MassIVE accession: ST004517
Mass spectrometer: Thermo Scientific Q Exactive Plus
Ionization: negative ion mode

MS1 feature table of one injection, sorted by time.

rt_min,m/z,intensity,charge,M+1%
11.66,621.2215,3.2e5,1,34
11.66,307.1202,3.1e5,-,-
11.66,405.2663,1.5e5,-,-
11.66,637.1803,1.3e5,1,40
11.66,624.3417,1.2e5,-,-
11.68,513.3455,5.6e5,1,30
11.68,124.0021,1.3e5,-,-
11.68,503.2344,1.2e5,1,28
11.68,84.9910,1.1e5,-,-
11.69,423.2771,4.5e5,1,27
11.69,101.9813,4.0e5,-,-
11.69,589.3057,3.2e5,1,40
11.69,465.3242,1.3e5,1,25
11.69,565.2863,1.2e5,1,30
11.70,116.9289,5.8e5,-,-
11.70,591.1745,5.0e5,1,29
11.70,665.2479,3.0e5,1,34
11.70,571.2109,1.1e5,1,40
11.71,439.2721,2.6e5,1,26
11.71,485.2237,2.4e5,1,27
11.71,681.2065,1.4e5,1,28
11.71,627.3783,8.7e4,1,34
11.73,497.3510,2.4e5,1,30
11.73,709.2745,2.4e5,1,33
11.73,207.9196,1.3e5,-,-
11.73,258.9170,1.2e5,-,-
11.74,635.2007,4.1e5,1,31
11.74,529.2867,2.9e5,1,29
11.74,753.3224,1.9e5,1,36
11.74,185.9504,1.6e5,-,-
11.74,725.2327,1.3e5,1,35
11.74,241.9002,1.2e5,-,-
11.74,336.8602,7.5e4,-,-
11.76,214.8811,4.5e5,-,-
11.76,399.2227,2.4e5,1,23
11.76,495.3348,8.2e5,1,31
11.76,799.3294,8.1e5,1,45
11.76,463.3086,7.4e5,1,29
11.76,525.2553,1.9e5,1,27
11.76,797.3503,1.8e5,1,41
11.76,769.2810,1.2e5,-,-
11.76,141.8687,1.2e5,-,-
11.76,221.0829,1.0e5,-,-
11.76,293.0717,7.2e4,-,-
11.76,435.9479,7.1e4,-,-
11.77,843.3816,7.1e5,1,47
11.77,289.0718,4.7e5,1,12
11.77,679.2270,4.3e5,1,41
11.77,342.1759,3.2e5,-,-
11.77,134.8657,1.6e5,-,-
11.77,841.4018,1.5e5,1,59
11.77,341.1987,1.4e5,-,-
11.77,434.1693,1.4e5,1,27
11.77,424.2180,7.2e4,-,-
11.77,481.2407,7.1e4,-,-
11.78,116.9290,8.9e5,-,-
11.78,505.1918,6.0e5,1,35
11.78,490.2451,4.7e5,1,28
11.78,723.2537,3.8e5,1,42
11.78,90.1721,3.2e5,-,-
11.78,512.2651,1.9e5,1,37
11.78,515.2715,1.6e5,-,-
11.78,101.3179,1.6e5,-,-
11.78,469.3196,1.4e5,1,25
11.78,112.8194,1.3e5,-,-
11.78,97.4393,1.2e5,-,-
11.78,800.4502,1.2e5,-,-
11.78,438.1969,1.2e5,-,-
11.78,541.2423,1.1e5,1,33
11.78,865.5080,1.1e5,-,-
11.78,84.0080,1.1e5,-,-
11.78,546.1944,1.1e5,-,-
11.78,463.2258,1.0e5,-,-
11.78,885.4312,9.3e4,-,-
11.78,581.2807,7.3e4,-,-
11.80,887.4106,5.6e5,1,48
11.80,551.1978,2.6e5,1,24
11.80,441.2880,2.2e5,-,-
11.80,929.4609,1.2e5,-,-
11.80,813.3077,1.1e5,1,47
11.80,467.2133,1.0e5,-,-
11.80,526.2870,1.0e5,-,-
11.80,551.2715,9.6e4,-,-
11.80,463.2730,8.3e4,-,-
11.81,931.4397,5.6e5,1,55
11.81,540.2778,3.9e5,1,35
11.81,767.3025,3.3e5,1,42
11.81,857.3604,1.2e5,1,43
11.82,403.2510,7.3e5,1,25
11.82,975.4500,5.6e5,1,53
11.82,1019.4780,3.7e5,1,54
11.82,524.3443,3.7e5,1,37
11.82,449.2568,2.7e5,1,30
11.82,811.3305,2.4e5,1,47
11.82,987.5597,1.6e5,1,58
11.82,511.2763,1.5e5,-,-
11.82,941.5522,1.4e5,-,-
11.82,167.1449,1.2e5,-,-
11.82,362.1120,1.2e5,-,-
11.82,231.1613,9.6e4,-,-
11.82,229.1456,9.6e4,-,-
11.82,527.2422,9.2e4,-,-
11.82,315.1732,8.6e4,-,-
11.82,357.2777,8.2e4,-,-
11.83,1063.5065,3.8e5,1,52
11.83,855.3829,2.1e5,1,51
11.83,901.3889,1.0e5,1,49
11.83,570.3463,8.6e4,1,54
11.83,393.1975,7.0e4,-,-
11.84,483.3351,4.8e5,1,27
11.84,1107.5134,2.4e5,1,59
11.84,607.3166,2.1e5,1,34
11.84,505.1381,1.3e5,-,-
11.84,945.3994,9.2e4,1,47
11.85,315.0654,5.4e5,1,11
11.85,469.2289,3.5e5,1,29
11.85,1151.5409,2.4e5,1,50
11.85,899.4120,1.6e5,1,47
11.85,327.2194,1.4e5,1,17
11.85,1195.5682,1.2e5,1,65
11.85,400.0823,1.1e5,-,-
11.85,989.4275,8.5e4,1,52
11.85,609.3326,8.1e4,1,33
11.85,378.0612,7.5e4,-,-
11.86,395.1916,3.1e5,1,22
11.86,943.4230,1.2e5,1,47
11.87,146.9394,6.4e5,-,-
11.87,535.2761,3.9e5,1,27
11.87,481.2402,3.5e5,1,25
11.87,987.4514,1.1e5,1,45
11.87,187.1350,1.0e5,-,-
11.87,503.2324,9.0e4,1,26
11.87,315.1732,9.0e4,-,-
11.88,486.2034,1.4e5,1,27
11.88,1031.4793,9.3e4,1,48
11.88,1075.4871,7.2e4,1,56
11.89,517.3197,3.0e5,1,30
11.89,408.2987,2.5e5,1,23
11.89,397.2074,1.5e5,1,21
11.90,599.2542,2.1e5,1,35
11.90,301.1211,1.4e5,-,-
11.90,473.1113,1.3e5,1,26
11.90,310.0061,1.2e5,-,-
11.91,327.2670,1.6e5,-,-
11.91,290.1989,1.4e5,1,17
11.91,627.2491,1.1e5,-,-
11.91,449.2028,1.1e5,-,-
11.91,312.0031,8.5e4,-,-
11.91,340.0166,7.5e4,-,-
11.91,399.1868,7.4e4,-,-
11.91,365.1987,7.0e4,-,-
11.92,553.3232,2.8e5,1,32
11.92,457.2400,1.9e5,-,-
11.92,331.2508,1.2e5,-,-
11.93,633.2960,3.9e5,1,41
11.93,197.8090,1.5e5,-,-
11.93,426.2343,8.3e4,1,26
11.93,729.3737,8.1e4,-,-
11.93,589.3347,7.2e4,-,-
11.94,550.3239,2.6e5,1,37
11.94,783.4439,2.3e5,1,45
11.94,195.8119,1.0e5,-,-
11.96,189.8591,4.5e5,-,-
11.96,160.8428,3.2e5,-,-
11.96,162.8399,3.2e5,-,-
11.96,539.2328,1.0e5,-,-
11.96,164.8369,9.0e4,-,-
11.96,495.3200,8.0e4,1,32
11.96,143.8658,7.2e4,-,-
11.96,193.0881,2.7e5,-,-
11.96,227.1302,2.1e5,1,14
11.96,375.1962,9.1e4,1,21
11.98,478.2374,3.9e5,1,27
11.98,483.3356,2.0e5,1,34
11.98,84.9911,1.9e5,-,-
11.98,520.3307,1.9e5,1,31
11.98,463.3093,1.3e5,-,-
11.98,432.2315,1.1e5,1,23
11.98,479.2674,8.9e4,-,-
11.98,417.1842,8.7e4,-,-
11.98,355.0843,8.5e4,-,-
11.98,116.9291,8.9e5,-,-
11.98,124.0022,2.6e5,-,-
11.98,795.4810,1.6e5,1,44
11.98,327.2196,1.3e5,1,20
11.98,129.9764,1.2e5,-,-
11.98,191.0085,1.1e5,-,-
11.98,313.2404,9.2e4,-,-
11.98,169.0264,7.5e4,-,-
11.99,168.9876,1.5e5,-,-
12.00,407.2824,2.6e5,1,24
12.00,475.2706,1.5e5,1,24
12.00,531.3025,1.1e5,-,-
12.00,492.2991,9.0e4,-,-
12.01,513.2919,8.0e5,1,31
12.01,523.3125,2.1e5,1,32
12.01,481.3195,2.0e5,1,29
12.01,535.2766,1.9e5,1,31
12.01,315.1833,1.4e5,1,17
12.01,165.8927,7.7e4,-,-
